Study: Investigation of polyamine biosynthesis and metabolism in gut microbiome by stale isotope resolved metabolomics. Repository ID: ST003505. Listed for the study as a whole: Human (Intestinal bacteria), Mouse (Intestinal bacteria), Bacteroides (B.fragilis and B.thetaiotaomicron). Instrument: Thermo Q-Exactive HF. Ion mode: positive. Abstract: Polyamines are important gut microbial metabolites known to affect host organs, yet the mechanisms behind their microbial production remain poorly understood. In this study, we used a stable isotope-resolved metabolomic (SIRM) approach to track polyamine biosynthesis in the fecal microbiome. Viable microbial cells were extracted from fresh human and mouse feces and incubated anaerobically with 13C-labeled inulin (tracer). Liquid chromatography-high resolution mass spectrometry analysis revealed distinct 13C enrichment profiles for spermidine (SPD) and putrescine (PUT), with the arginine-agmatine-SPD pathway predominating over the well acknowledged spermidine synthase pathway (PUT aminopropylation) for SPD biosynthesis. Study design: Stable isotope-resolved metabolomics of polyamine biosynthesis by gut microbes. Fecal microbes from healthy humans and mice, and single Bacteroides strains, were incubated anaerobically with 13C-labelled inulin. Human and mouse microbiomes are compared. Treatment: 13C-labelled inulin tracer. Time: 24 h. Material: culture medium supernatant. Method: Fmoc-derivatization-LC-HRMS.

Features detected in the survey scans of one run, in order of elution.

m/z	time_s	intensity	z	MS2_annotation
304.299	484	3.2e6	1	C21H38N [M]+
101.060	488	5.0e6	-
99.081	492	7.5e6	-
107.049	493	1.2e7	-
101.060	493	5.2e6	-
171.149	494	3.4e6	-	C9H19N2O+
226.122	496	4.8e6	1	C15H16NO+
130.159	499	1.9e8	-	C8H20N+
101.060	502	5.1e6	-
130.159	504	1.9e8	-	C8H20N+
101.060	507	5.2e6	-
383.223	508	6.7e6	1
381.217	508	3.3e6	1	C23H29N2O3+
209.059	510	3.2e6	1
130.159	511	2.0e8	1
197.059	511	1.0e7	1
87.045	513	9.7e6	-
107.049	514	1.0e7	-
115.039	516	4.4e8	1	C5H7O3+
387.154	516	8.9e7	1	C20H23N2O6+
116.034	516	3.1e7	-
87.045	516	1.9e7	1
739.248	516	5.8e6	1
370.128	516	7.0e8	1
179.085	516	4.8e8	1
192.050	516	1.6e8	1	C6H10NO6+
148.060	516	6.5e7	1	C5H10NO4+
326.138	516	3.2e7	1	C19H20NO4+
116.042	516	2.3e7	1
415.186	516	1.6e7	1
178.077	516	1.6e7	-
107.049	517	9.6e6	1
115.043	517	3.2e6	-
107.049	518	1.1e7	-
101.060	518	5.2e6	-
116.042	519	1.6e7	-
392.110	520	6.0e7	1
408.084	520	6.5e6	1
101.060	521	4.8e6	-
107.049	522	7.9e6	-
87.045	522	6.6e6	-
195.080	522	5.3e6	-	C14H11O+
101.060	523	4.7e6	1
107.049	526	1.1e7	-
99.081	526	6.9e6	-
130.159	526	2.2e8	-	C8H20N+
101.060	530	4.8e6	-
415.211	535	4.1e7	1
432.238	535	1.2e7	1
119.086	535	4.4e6	1
460.269	535	4.6e6	1
194.117	535	1.0e7	1
104.071	536	1.6e7	-
179.085	538	9.1e7	1
326.138	538	5.2e7	1
104.071	538	2.5e7	1
348.120	538	1.2e7	-
371.196	538	4.6e6	-
148.060	539	1.4e7	-
181.065	542	1.4e7	1
355.128	546	3.7e7	1
101.060	553	4.8e6	-
130.159	555	2.4e8	-	C8H20N+
101.060	556	4.9e6	-
130.159	559	2.4e8	-
101.060	559	4.6e6	-
225.091	559	3.6e6	1
101.060	564	4.7e6	-
101.060	565	4.4e6	-
130.159	566	2.5e8	-	C8H20N+
101.060	570	4.5e6	-
101.060	572	4.5e6	-
101.060	577	3.6e6	-
101.060	578	4.2e6	-
130.159	578	2.7e8	1
101.060	583	3.3e6	-
124.087	583	5.0e6	1
124.087	587	1.2e7	1
123.079	587	3.4e6	-	C8H11O+
130.159	588	1.7e8	-	C8H20N+
130.159	590	1.8e8	-	C8H20N+
130.159	593	2.1e8	-	C8H20N+
131.162	595	1.2e7	-
179.085	596	4.5e6	1
130.159	599	2.1e8	-
130.159	605	2.3e8	-
130.159	606	2.2e8	-
130.159	610	1.8e8	-	C8H20N+
130.159	612	2.0e8	-	C8H20N+
124.087	613	3.1e6	1
130.159	616	1.9e8	-
124.087	618	1.0e7	-
123.079	618	3.3e6	-
107.049	621	5.3e6	-
130.159	623	2.0e8	-	C8H20N+
130.159	629	2.3e8	-	C8H20N+
130.159	631	2.3e8	-	C8H20N+
124.087	631	3.6e6	1
191.085	633	3.3e6	1
130.159	634	2.3e8	-
